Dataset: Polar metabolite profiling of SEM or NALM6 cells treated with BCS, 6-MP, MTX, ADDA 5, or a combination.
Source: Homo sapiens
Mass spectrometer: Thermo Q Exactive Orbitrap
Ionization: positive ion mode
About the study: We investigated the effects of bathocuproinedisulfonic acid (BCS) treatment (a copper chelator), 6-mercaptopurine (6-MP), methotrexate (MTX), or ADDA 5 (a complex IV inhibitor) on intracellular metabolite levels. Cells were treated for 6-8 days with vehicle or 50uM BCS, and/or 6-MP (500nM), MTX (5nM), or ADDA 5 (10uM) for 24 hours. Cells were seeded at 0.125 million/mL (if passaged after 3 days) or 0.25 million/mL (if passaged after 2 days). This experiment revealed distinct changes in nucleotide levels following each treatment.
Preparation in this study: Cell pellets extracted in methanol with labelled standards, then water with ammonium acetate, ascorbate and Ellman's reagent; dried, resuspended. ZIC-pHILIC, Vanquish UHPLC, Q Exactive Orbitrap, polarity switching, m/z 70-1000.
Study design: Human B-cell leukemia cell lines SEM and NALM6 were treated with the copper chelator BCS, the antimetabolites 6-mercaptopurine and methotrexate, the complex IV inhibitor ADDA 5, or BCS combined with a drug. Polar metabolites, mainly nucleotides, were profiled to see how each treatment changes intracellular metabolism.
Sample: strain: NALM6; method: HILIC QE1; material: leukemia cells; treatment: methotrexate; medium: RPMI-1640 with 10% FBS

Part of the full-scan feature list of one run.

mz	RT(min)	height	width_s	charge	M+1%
408.139	2.54	2.4e5	13	-	-
217.108	2.54	2.4e5	10	-	-
470.048	2.54	2.3e5	16	-	-
202.180	2.54	2.2e5	21	-	-
193.158	2.54	1.8e5	14	-	-
286.097	2.54	1.8e5	32	-	-
522.251	2.54	1.8e5	11	-	-
267.116	2.54	1.7e5	21	-	-
428.384	2.54	1.3e5	14	-	-
111.091	2.57	8.6e5	16	-	-
358.367	2.57	7.8e5	18	1	21
208.107	2.57	7.7e5	14	-	-
138.078	2.57	7.1e5	8	-	-
721.505	2.57	6.6e5	8	-	-
518.256	2.57	5.8e5	8	-	-
752.557	2.57	5.8e5	18	-	-
267.097	2.57	5.5e5	13	-	-
397.088	2.57	5.0e5	10	-	-
766.536	2.57	4.9e5	19	-	-
281.139	2.57	4.7e5	26	-	-
797.622	2.57	4.2e5	21	-	-
322.102	2.57	4.2e5	19	-	-
540.135	2.57	4.2e5	6	-	-
107.060	2.57	4.2e5	34	-	-
475.073	2.57	4.1e5	8	-	-
289.129	2.57	3.8e5	8	-	-
193.077	2.57	3.7e5	13	-	-
445.176	2.57	3.4e5	16	-	-
233.091	2.57	3.4e5	22	-	-
773.586	2.57	3.4e5	14	-	-
181.096	2.57	3.0e5	14	-	-
199.071	2.57	2.9e5	11	-	-
214.107	2.57	2.9e5	14	-	-
178.061	2.57	2.8e5	11	-	-
238.118	2.57	2.6e5	11	-	-
150.068	2.57	2.5e5	19	-	-
484.253	2.57	2.5e5	26	-	-
343.077	2.57	2.3e5	18	-	-
525.099	2.57	2.3e5	18	-	-
349.150	2.57	2.2e5	6	-	-
